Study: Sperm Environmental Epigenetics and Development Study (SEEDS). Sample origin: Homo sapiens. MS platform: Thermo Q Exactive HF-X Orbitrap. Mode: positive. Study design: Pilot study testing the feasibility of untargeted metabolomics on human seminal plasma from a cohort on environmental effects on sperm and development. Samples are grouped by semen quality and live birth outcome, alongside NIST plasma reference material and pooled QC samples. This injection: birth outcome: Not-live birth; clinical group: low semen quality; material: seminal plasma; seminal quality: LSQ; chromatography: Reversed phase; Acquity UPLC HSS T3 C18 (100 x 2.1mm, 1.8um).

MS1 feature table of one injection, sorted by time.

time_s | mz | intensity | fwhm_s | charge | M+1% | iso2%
266 | 247.1288 | 2.7e6 | 15 | - | - | -
266 | 753.0151 | 2.3e6 | 5 | 3 | 94 | -
266 | 337.1970 | 1.7e6 | 8 | - | - | -
266 | 268.2144 | 1.1e6 | 9 | - | - | -
268 | 146.0601 | 2.5e7 | 4 | - | - | -
268 | 693.0171 | 2.5e7 | 4 | - | - | -
268 | 144.0809 | 1.4e7 | 4 | - | - | -
268 | 159.0918 | 1.2e7 | 4 | - | - | -
269 | 157.0836 | 1.7e7 | 4 | - | - | -
269 | 160.0758 | 2.2e6 | 5 | - | - | -
270 | 592.7666 | 1.5e7 | 5 | - | - | -
270 | 74.2542 | 1.1e7 | 4 | - | - | -
270 | 531.2908 | 6.5e6 | 4 | - | - | -
270 | 385.2556 | 2.6e6 | 12 | - | - | -
270 | 439.2369 | 2.3e6 | 17 | - | - | -
272 | 458.5211 | 1.2e7 | 6 | 3 | 75 | -
272 | 749.3319 | 1.1e7 | 6 | 2 | 78 | -
272 | 463.8450 | 7.0e6 | 6 | - | - | -
272 | 679.2961 | 6.5e6 | 6 | 2 | 70 | -
273 | 364.1875 | 4.5e6 | 5 | - | - | -
273 | 141.1023 | 2.0e6 | 5 | - | - | -
275 | 219.0540 | 1.8e7 | 4 | - | - | -
275 | 444.8391 | 1.5e7 | 4 | - | - | -
275 | 523.9844 | 4.5e6 | 7 | - | - | -
275 | 523.7341 | 4.2e6 | 4 | - | - | -
275 | 445.2401 | 4.2e6 | 11 | - | - | -
275 | 135.1017 | 3.7e6 | 4 | - | - | -
275 | 235.0262 | 3.6e6 | 4 | - | - | -
275 | 596.5614 | 3.4e6 | 4 | - | - | -
275 | 659.2999 | 1.7e6 | 4 | - | - | -
276 | 201.1234 | 2.2e7 | 4 | - | - | -
276 | 415.1823 | 1.9e7 | 4 | - | - | -
276 | 86.0964 | 1.3e7 | 7 | - | - | -
276 | 99.0554 | 5.2e6 | 4 | - | - | -
276 | 548.9970 | 4.6e6 | 6 | - | - | -
276 | 117.0911 | 3.8e6 | 6 | - | - | -
276 | 238.0789 | 6.9e5 | 107 | - | - | -
277 | 243.5678 | 1.6e7 | 5 | - | - | -
277 | 204.0980 | 1.5e7 | 4 | - | - | -
277 | 124.0395 | 1.4e7 | 4 | - | - | -
277 | 343.1611 | 1.4e7 | 4 | - | - | -
277 | 129.0547 | 6.4e6 | 5 | - | - | -
277 | 237.0793 | 3.7e6 | 340 | - | - | -
277 | 457.3022 | 2.4e6 | 4 | - | - | -
277 | 376.1769 | 1.1e6 | 5 | - | - | -
277 | 96.0444 | 1.1e6 | 7 | - | - | -
277 | 398.7245 | 1.1e6 | 14 | - | - | -
277 | 310.1397 | 7.2e5 | 10 | - | - | -
279 | 337.1967 | 1.7e6 | 7 | - | - | -
280 | 149.0123 | 2.1e7 | 28 | - | - | -
280 | 163.9767 | 1.9e7 | 36 | - | - | -
280 | 86.0965 | 1.8e7 | 8 | 1 | 6 | -
280 | 132.9584 | 1.3e7 | 36 | - | - | -
280 | 552.7509 | 7.9e6 | 6 | - | - | -
280 | 552.5008 | 6.8e6 | 6 | - | - | -
280 | 120.9809 | 2.1e6 | 49 | - | - | -
280 | 153.0523 | 1.2e6 | 7 | - | - | -
280 | 241.9539 | 6.5e5 | 40 | - | - | -
282 | 178.1340 | 4.9e6 | 6 | - | - | -
282 | 230.1520 | 4.0e6 | 14 | - | - | -
282 | 115.0755 | 1.3e6 | 6 | - | - | -
282 | 113.0598 | 1.2e6 | 7 | - | - | -
282 | 70.0653 | 8.6e5 | 13 | - | - | -
282 | 95.0492 | 7.5e5 | 6 | - | - | -
282 | 215.0162 | 7.3e5 | 44 | - | - | -
283 | 549.2465 | 1.5e7 | 6 | - | - | -
283 | 549.4972 | 1.1e7 | 6 | - | - | -
283 | 506.5988 | 6.2e6 | 4 | 3 | 72 | -
283 | 549.7481 | 4.0e6 | 7 | - | - | -
283 | 434.4838 | 2.9e6 | 11 | - | - | -
283 | 731.6587 | 2.8e6 | 10 | 3 | 141 | -
283 | 479.2842 | 2.5e6 | 11 | - | - | -
283 | 434.7347 | 2.2e6 | 18 | 2 | 79 | -
283 | 221.6422 | 8.3e5 | 10 | - | - | -
284 | 474.7306 | 1.2e7 | 4 | - | - | -
284 | 434.9015 | 2.3e6 | 7 | 3 | 77 | -
284 | 269.2222 | 1.3e6 | 9 | - | - | -
284 | 228.9376 | 9.8e5 | 8 | - | - | -
284 | 99.0441 | 8.2e5 | 55 | - | - | -
286 | 446.4123 | 9.7e6 | 4 | - | - | -
286 | 743.0155 | 8.1e6 | 4 | 3 | 106 | -
286 | 446.2119 | 7.0e6 | 4 | - | - | -
286 | 293.1424 | 1.2e6 | 7 | - | - | -
286 | 481.9863 | 8.9e5 | 10 | - | - | -
287 | 552.7505 | 2.5e7 | 6 | - | - | -
287 | 552.4997 | 1.8e7 | 8 | 2 | 70 | -
287 | 188.0707 | 1.4e7 | 6 | - | - | -
287 | 553.2516 | 6.2e6 | 6 | - | - | -
287 | 736.3307 | 5.6e6 | 7 | 3 | 107 | -
287 | 627.1151 | 4.7e6 | 6 | - | - | -
287 | 627.3159 | 3.6e6 | 6 | - | - | -
287 | 442.2008 | 3.1e6 | 6 | - | - | -
287 | 226.0698 | 1.3e6 | 9 | - | - | -
290 | 541.0430 | 1.2e7 | 4 | - | - | -
290 | 535.7703 | 9.0e5 | 8 | - | - | -
290 | 181.0836 | 8.3e5 | 39 | - | - | -
292 | 493.2424 | 6.7e6 | 6 | - | - | -
292 | 461.7220 | 2.7e6 | 6 | - | - | -
292 | 535.5196 | 1.4e6 | 23 | - | - | -
292 | 437.9788 | 1.4e6 | 7 | - | - | -
292 | 164.9804 | 8.3e5 | 104 | - | - | -
293 | 536.0062 | 5.1e6 | 4 | - | - | -
293 | 391.2076 | 2.9e6 | 24 | - | - | -
293 | 288.1805 | 2.0e6 | 7 | - | - | -
293 | 458.5602 | 1.7e6 | 8 | - | - | -
294 | 498.2343 | 2.9e6 | 9 | - | - | -
294 | 426.9812 | 9.9e5 | 7 | - | - | -
294 | 203.0529 | 8.4e5 | 23 | - | - | -
294 | 510.0071 | 6.5e5 | 10 | - | - | -
296 | 114.0915 | 6.3e6 | 6 | - | - | -
296 | 209.0785 | 8.3e5 | 10 | - | - | -
297 | 642.5322 | 1.5e7 | 4 | - | - | -
297 | 642.7328 | 1.1e7 | 4 | - | - | -
297 | 85.0285 | 8.9e6 | 6 | - | - | -
297 | 187.0967 | 8.2e6 | 6 | - | - | -
297 | 642.3318 | 7.9e6 | 4 | - | - | -
297 | 642.9335 | 6.7e6 | 4 | - | - | -
297 | 510.2567 | 6.0e6 | 6 | - | - | -
297 | 535.6115 | 6.0e6 | 4 | 3 | 82 | -
297 | 517.4975 | 5.9e6 | 6 | - | - | -
297 | 803.1647 | 4.9e6 | 4 | - | - | -
297 | 268.1520 | 4.1e6 | 6 | - | - | -
297 | 136.0759 | 4.1e6 | 6 | - | - | -
297 | 517.7479 | 3.9e6 | 7 | - | - | -
297 | 247.1674 | 2.3e6 | 9 | - | - | -
297 | 144.1021 | 2.0e6 | 9 | - | - | -
297 | 294.1335 | 1.4e6 | 6 | - | - | -
297 | 312.1441 | 1.4e6 | 6 | - | - | -
299 | 149.0123 | 2.4e7 | 12 | - | - | -
299 | 434.4840 | 2.6e6 | 6 | - | - | -
299 | 434.7349 | 2.1e6 | 6 | - | - | -
300 | 596.5616 | 2.2e7 | 7 | - | - | -
300 | 157.0837 | 1.6e7 | 6 | - | - | -
300 | 173.0289 | 1.6e7 | 92 | - | - | -
300 | 134.9966 | 1.2e7 | 13 | - | - | -
300 | 196.0030 | 9.1e6 | 92 | 1 | 5 | -
300 | 690.6682 | 7.0e6 | 6 | - | - | -
300 | 690.5009 | 6.3e6 | 6 | 3 | 76 | -
300 | 828.6010 | 5.3e6 | 4 | - | - | -
300 | 828.4001 | 4.7e6 | 6 | - | - | -
300 | 828.8011 | 4.2e6 | 7 | - | - | -
300 | 690.3334 | 2.9e6 | 6 | - | - | -
300 | 691.0020 | 2.7e6 | 4 | - | - | -
300 | 828.1998 | 2.3e6 | 6 | - | - | -
300 | 592.1455 | 2.3e6 | 4 | - | - | -
300 | 161.0122 | 1.8e6 | 49 | - | - | -
302 | 555.0302 | 1.7e6 | 6 | - | - | -
302 | 452.4830 | 1.0e6 | 4 | - | - | -
303 | 523.2501 | 1.5e7 | 6 | 3 | 86 | -
303 | 512.5128 | 4.4e6 | 6 | - | - | -
303 | 535.2683 | 4.3e6 | 7 | - | - | -
303 | 512.7634 | 3.2e6 | 6 | - | - | -
303 | 739.7047 | 1.6e6 | 6 | - | - | -
303 | 428.8177 | 6.4e5 | 13 | - | - | -
305 | 628.6627 | 1.8e7 | 4 | 3 | 110 | -
305 | 472.5009 | 1.5e7 | 4 | - | - | -
305 | 89.0598 | 6.7e5 | 39 | - | - | -
306 | 118.9791 | 8.2e6 | 104 | - | - | -
306 | 562.7844 | 2.0e6 | 6 | 3 | 70 | -
306 | 536.0223 | 1.4e6 | 7 | - | - | -
306 | 562.6172 | 8.2e5 | 7 | 3 | 120 | -
306 | 843.4190 | 7.9e5 | 10 | - | - | -
307 | 675.1397 | 2.6e6 | 12 | - | - | -
307 | 351.1826 | 2.6e6 | 7 | - | - | -
307 | 675.3402 | 2.4e6 | 6 | - | - | -
307 | 244.0792 | 2.4e6 | 19 | - | - | -
307 | 674.9389 | 1.7e6 | 7 | - | - | -
307 | 90.9767 | 6.5e5 | 41 | - | - | -
309 | 139.0731 | 9.3e6 | 10 | 1 | 6 | -
309 | 140.0683 | 3.1e6 | 9 | - | - | -
309 | 511.2674 | 2.3e6 | 5 | - | - | -
309 | 383.7020 | 2.1e6 | 5 | - | - | -
309 | 675.5406 | 2.0e6 | 9 | - | - | -
309 | 136.0735 | 1.5e6 | 9 | - | - | -
309 | 83.0216 | 8.3e5 | 37 | - | - | -
309 | 124.0735 | 6.7e5 | 34 | - | - | -
310 | 642.9295 | 2.4e7 | 7 | - | - | -
310 | 491.7697 | 1.5e7 | 8 | 2 | 50 | -
310 | 642.5285 | 1.5e7 | 7 | 1 | 17 | -
310 | 643.1299 | 1.4e7 | 9 | - | - | -
310 | 535.7751 | 1.4e7 | 10 | 3 | 51 | -
310 | 535.9424 | 1.2e7 | 9 | - | - | -
310 | 803.1598 | 7.7e6 | 9 | 2 | 58 | -
310 | 535.6083 | 7.7e6 | 10 | 2 | 91 | -
310 | 643.3304 | 7.4e6 | 12 | - | - | -
310 | 536.2763 | 4.1e6 | 12 | - | - | -
310 | 459.5229 | 1.4e6 | 6 | - | - | -
310 | 862.0182 | 1.3e6 | 7 | - | - | -
310 | 616.1577 | 1.1e6 | 6 | - | - | -
310 | 510.7431 | 6.4e5 | 6 | - | - | -
312 | 667.3363 | 1.2e7 | 4 | 3 | 94 | -
312 | 501.5058 | 7.9e6 | 7 | - | - | -
312 | 261.1309 | 3.6e6 | 6 | - | - | -
312 | 487.8918 | 2.6e6 | 9 | - | - | -
312 | 718.5165 | 2.1e6 | 6 | 2 | 69 | -
312 | 718.6829 | 1.7e6 | 6 | 3 | 88 | -
312 | 138.0551 | 6.8e5 | 42 | - | - | -
314 | 662.8061 | 4.5e6 | 6 | 2 | 65 | -
314 | 130.1592 | 1.3e6 | 15 | - | - | -
315 | 693.5860 | 2.1e7 | 4 | - | - | -
315 | 132.1020 | 1.4e7 | 17 | - | - | -
315 | 693.3353 | 1.3e7 | 4 | 2 | 107 | -
315 | 439.2385 | 2.9e6 | 11 | - | - | -
315 | 398.7240 | 8.0e5 | 17 | - | - | -
316 | 555.0702 | 1.4e7 | 4 | - | - | -
316 | 631.2942 | 5.0e6 | 7 | - | - | -
316 | 437.9786 | 2.3e6 | 7 | - | - | -
316 | 438.2292 | 1.9e6 | 7 | - | - | -
318 | 749.8369 | 4.8e6 | 6 | 2 | 78 | -
319 | 182.0813 | 3.9e6 | 67 | - | - | -
321 | 603.3191 | 1.5e7 | 5 | - | - | -
321 | 132.9584 | 1.2e7 | 32 | - | - | -
321 | 139.0731 | 1.0e7 | 6 | 1 | 6 | -
321 | 482.8565 | 7.1e6 | 5 | - | - | -
321 | 91.0391 | 6.4e6 | 747 | - | - | -
321 | 482.6557 | 5.2e6 | 6 | - | - | -
324 | 529.6749 | 2.4e7 | 6 | - | - | -
324 | 529.2738 | 2.3e7 | 6 | - | - | -
324 | 661.3404 | 2.2e7 | 6 | 2 | 104 | -
324 | 529.8754 | 1.3e7 | 6 | - | - | -
324 | 662.0925 | 1.2e7 | 6 | - | - | -
324 | 530.0758 | 4.2e6 | 5 | - | - | -
324 | 420.2024 | 3.0e6 | 8 | - | - | -
324 | 568.2904 | 2.0e6 | 6 | - | - | -
326 | 437.8761 | 8.4e6 | 7 | - | - | -
326 | 511.2673 | 4.3e6 | 6 | 3 | 54 | -
326 | 438.2105 | 2.2e6 | 7 | - | - | -
326 | 124.0384 | 6.6e5 | 21 | - | - | -
327 | 590.2772 | 1.3e7 | 5 | - | - | -
327 | 590.0267 | 1.0e7 | 5 | 2 | 92 | -
327 | 648.3350 | 9.7e6 | 9 | - | - | -
327 | 648.5355 | 7.5e6 | 10 | - | - | -
327 | 540.6142 | 5.3e6 | 6 | - | - | -
327 | 648.1345 | 4.6e6 | 8 | - | - | -
327 | 540.4470 | 4.4e6 | 6 | 3 | 62 | -
327 | 810.1673 | 3.1e6 | 6 | - | - | -
327 | 540.2798 | 2.6e6 | 6 | 2 | 107 | -
327 | 423.1972 | 1.4e6 | 10 | - | - | -
328 | 624.5817 | 1.2e7 | 4 | - | - | -
328 | 624.3310 | 1.1e7 | 4 | 2 | 82 | -
328 | 288.2029 | 2.3e6 | 8 | - | - | -
330 | 425.2023 | 9.3e6 | 4 | - | - | -
330 | 425.4532 | 6.2e6 | 4 | - | - | -
330 | 566.6014 | 4.9e6 | 4 | - | - | -
330 | 443.8824 | 4.7e6 | 6 | - | - | -
331 | 557.7657 | 2.1e7 | 4 | 2 | 83 | -
331 | 562.5420 | 6.3e6 | 6 | - | - | -
331 | 562.2912 | 6.1e6 | 4 | 2 | 72 | -
331 | 774.8614 | 1.7e6 | 6 | - | - | -
331 | 598.5296 | 1.5e6 | 6 | - | - | -
331 | 474.7343 | 8.7e5 | 10 | - | - | -
333 | 417.6235 | 2.2e7 | 6 | - | - | -
333 | 418.0245 | 2.0e7 | 6 | - | - | -
333 | 431.2386 | 2.6e6 | 4 | 3 | 81 | -
333 | 474.9850 | 1.4e6 | 10 | - | - | -
334 | 748.1258 | 1.1e7 | 7 | 2 | 57 | -
334 | 747.8754 | 8.8e6 | 7 | 2 | 118 | -
334 | 598.7022 | 7.1e6 | 7 | - | - | -
334 | 598.9027 | 5.6e6 | 7 | - | - | -
334 | 258.1700 | 5.2e6 | 4 | - | - | -
334 | 598.5016 | 4.7e6 | 7 | - | - | -
334 | 599.1031 | 3.7e6 | 7 | - | - | -
334 | 417.2137 | 1.7e6 | 4 | - | - | -
336 | 120.0809 | 1.2e7 | 6 | - | - | -
337 | 621.3242 | 1.5e7 | 6 | - | - | -
337 | 139.0731 | 1.1e7 | 8 | - | - | -
337 | 621.5748 | 1.1e7 | 6 | - | - | -
337 | 497.4612 | 7.0e6 | 6 | - | - | -
337 | 166.9850 | 6.4e6 | 69 | - | - | -
337 | 621.8256 | 5.4e6 | 6 | - | - | -
337 | 136.0758 | 9.4e5 | 14 | - | - | -
339 | 118.1227 | 1.6e7 | 49 | - | - | -
339 | 134.9965 | 1.0e7 | 20 | - | - | -
339 | 423.2001 | 7.4e6 | 9 | - | - | -
339 | 430.5665 | 5.0e6 | 9 | 3 | 74 | -
339 | 140.0684 | 2.8e6 | 8 | - | - | -
339 | 425.2336 | 2.5e6 | 10 | - | - | -
339 | 197.0786 | 6.6e5 | 6 | - | - | -
342 | 186.1237 | 1.2e7 | 4 | - | - | -
342 | 141.1023 | 2.8e6 | 7 | - | - | -
342 | 532.2725 | 2.0e6 | 12 | - | - | -
342 | 398.7239 | 6.6e5 | 14 | - | - | -
343 | 646.3532 | 2.0e7 | 4 | 2 | 103 | -
343 | 522.0235 | 1.3e7 | 6 | - | - | -
343 | 609.8263 | 7.0e6 | 6 | - | - | -
343 | 610.0771 | 6.5e6 | 6 | - | - | -
343 | 571.2871 | 4.6e6 | 7 | - | - | -
343 | 523.4992 | 3.7e6 | 4 | - | - | -
343 | 522.7760 | 2.6e6 | 6 | - | - | -
343 | 624.3291 | 9.6e5 | 6 | - | - | -
345 | 517.2841 | 2.5e7 | 6 | - | - | -
345 | 668.5989 | 1.7e7 | 6 | - | - | -
345 | 535.2809 | 1.5e7 | 6 | - | - | -
345 | 535.0806 | 1.4e7 | 6 | - | - | -
345 | 534.8798 | 1.2e7 | 6 | - | - | -
345 | 668.3481 | 1.2e7 | 6 | 2 | 96 | -
345 | 669.1002 | 6.4e6 | 6 | - | - | -
345 | 535.4812 | 5.2e6 | 6 | - | - | -
345 | 535.6817 | 4.1e6 | 6 | - | - | -
345 | 157.0185 | 2.4e6 | 9 | - | - | -
345 | 497.7447 | 9.0e5 | 10 | - | - | -
345 | 102.1278 | 6.8e5 | 24 | - | - | -
346 | 533.2741 | 5.5e6 | 6 | - | - | -
346 | 584.0640 | 3.5e6 | 12 | 2 | 72 | -
346 | 387.2177 | 1.5e6 | 10 | - | - | -
346 | 387.4685 | 1.2e6 | 10 | - | - | -
348 | 431.2369 | 2.5e6 | 14 | - | - | -
349 | 197.0785 | 7.6e5 | 19 | - | - | -
351 | 197.1286 | 6.9e6 | 6 | - | - | -
351 | 512.9117 | 4.9e6 | 8 | - | - | -
351 | 297.1808 | 4.5e6 | 5 | - | - | -
351 | 384.9348 | 3.6e6 | 6 | - | - | -
351 | 304.1886 | 3.5e6 | 8 | - | - | -
351 | 140.0683 | 3.1e6 | 11 | - | - | -
351 | 754.3784 | 1.4e6 | 8 | - | - | -
351 | 754.2106 | 1.3e6 | 6 | 3 | 100 | -
351 | 905.4536 | 8.7e5 | 11 | - | - | -
352 | 309.6966 | 1.3e7 | 4 | - | - | -
352 | 364.6963 | 1.2e6 | 9 | - | - | -
352 | 754.7115 | 9.0e5 | 6 | - | - | -
352 | 140.0764 | 8.4e5 | 18 | - | - | -
352 | 154.9558 | 7.2e5 | 45 | - | - | -
354 | 286.1760 | 2.4e6 | 8 | - | - | -
354 | 317.6941 | 2.1e6 | 11 | - | - | -
354 | 542.7844 | 2.0e6 | 8 | - | - | -
355 | 120.0809 | 1.3e7 | 11 | - | - | -
355 | 480.2466 | 3.4e6 | 6 | - | - | -
355 | 668.5979 | 1.5e6 | 6 | - | - | -
355 | 308.1579 | 8.3e5 | 9 | - | - | -
355 | 136.0756 | 7.6e5 | 12 | - | - | -
355 | 392.2431 | 6.5e5 | 12 | - | - | -
357 | 481.5228 | 9.0e5 | 8 | - | - | -
357 | 122.9750 | 8.6e5 | 25 | - | - | -
358 | 132.9584 | 1.2e7 | 74 | - | - | -
358 | 488.2757 | 9.3e6 | 8 | - | - | -
358 | 628.3317 | 6.8e6 | 5 | - | - | -
358 | 628.0819 | 5.7e6 | 6 | 2 | 82 | -
358 | 502.8672 | 4.3e6 | 6 | - | - | -
358 | 502.6671 | 2.9e6 | 6 | - | - | -
358 | 263.1298 | 9.9e5 | 15 | - | - | -
360 | 125.0390 | 4.0e6 | 366 | - | - | -
360 | 304.1886 | 3.8e6 | 5 | - | - | -
360 | 363.6888 | 1.7e6 | 7 | - | - | -
360 | 431.2386 | 1.5e6 | 5 | - | - | -
360 | 263.1455 | 1.3e6 | 24 | - | - | -
361 | 275.1620 | 2.6e6 | 6 | - | - | -
361 | 195.0992 | 1.0e6 | 15 | - | - | -
361 | 115.0755 | 9.4e5 | 9 | - | - | -
363 | 173.0289 | 1.7e7 | 25 | - | - | -
363 | 139.0730 | 1.2e7 | 24 | - | - | -
363 | 134.9966 | 9.9e6 | 31 | - | - | -
363 | 551.7562 | 7.9e6 | 4 | 2 | 83 | -
363 | 536.3337 | 3.5e6 | 5 | - | - | -
363 | 569.5606 | 1.5e6 | 16 | - | - | -
364 | 120.0809 | 1.9e7 | 12 | 1 | 9 | -
364 | 116.0707 | 1.0e7 | 31 | 1 | 5 | -
364 | 103.0543 | 1.5e6 | 28 | - | - | -
364 | 435.5593 | 1.2e6 | 15 | 3 | 75 | -
364 | 245.1860 | 1.2e6 | 7 | - | - | -
364 | 88.0394 | 7.3e5 | 112 | - | - | -
366 | 484.2460 | 3.3e6 | 4 | - | - | -
366 | 136.0758 | 2.1e6 | 7 | - | - | -
366 | 264.1362 | 1.2e6 | 30 | - | - | -
366 | 91.0543 | 1.2e6 | 22 | - | - | -
366 | 105.1105 | 7.0e5 | 84 | - | - | -
367 | 285.1209 | 1.4e7 | 28 | 1 | 17 | -
367 | 570.2743 | 2.5e6 | 10 | - | - | -
367 | 570.5250 | 2.3e6 | 7 | - | - | -
367 | 481.5231 | 1.4e6 | 6 | - | - | -
367 | 481.7738 | 1.1e6 | 7 | - | - | -
369 | 733.6112 | 2.4e7 | 4 | 2 | 50 | -
369 | 489.5767 | 2.3e7 | 4 | - | - | -
369 | 733.3605 | 1.7e7 | 4 | 2 | 143 | -
369 | 587.6916 | 1.1e7 | 4 | - | - | -
369 | 635.7222 | 1.4e6 | 7 | - | - | -
369 | 581.4916 | 1.3e6 | 7 | - | - | -
370 | 923.4613 | 1.8e7 | 4 | 3 | 170 | -
370 | 273.1519 | 1.7e7 | 4 | - | - | -
370 | 540.0483 | 9.6e6 | 6 | - | - | -
370 | 479.3117 | 7.7e6 | 6 | - | - | -
370 | 574.0288 | 1.9e6 | 12 | 2 | 59 | -
370 | 573.7778 | 1.8e6 | 4 | - | - | -
372 | 490.2912 | 1.8e7 | 4 | - | - | -
372 | 706.9498 | 6.2e6 | 4 | - | - | -
372 | 260.2170 | 5.7e6 | 6 | 2 | 32 | -
372 | 289.1651 | 4.1e6 | 7 | 2 | 30 | -
373 | 191.0680 | 9.4e5 | 19 | - | - | -
375 | 486.2766 | 5.9e6 | 9 | - | - | -
375 | 486.0259 | 5.9e6 | 6 | 2 | 44 | -
375 | 618.3180 | 4.6e6 | 7 | - | - | -
375 | 496.5299 | 1.2e6 | 6 | - | - | -
375 | 122.9750 | 1.1e6 | 17 | - | - | -
375 | 111.0806 | 6.4e5 | 18 | - | - | -
376 | 689.5896 | 2.5e7 | 4 | - | - | -
376 | 552.2743 | 1.4e7 | 4 | - | - | -
377 | 283.6754 | 4.0e6 | 9 | - | - | -
377 | 261.2249 | 3.7e6 | 6 | - | - | -
377 | 193.0837 | 2.9e6 | 18 | - | - | -
377 | 500.5299 | 1.8e6 | 6 | 2 | 46 | -
379 | 661.8440 | 1.8e7 | 7 | - | - | -
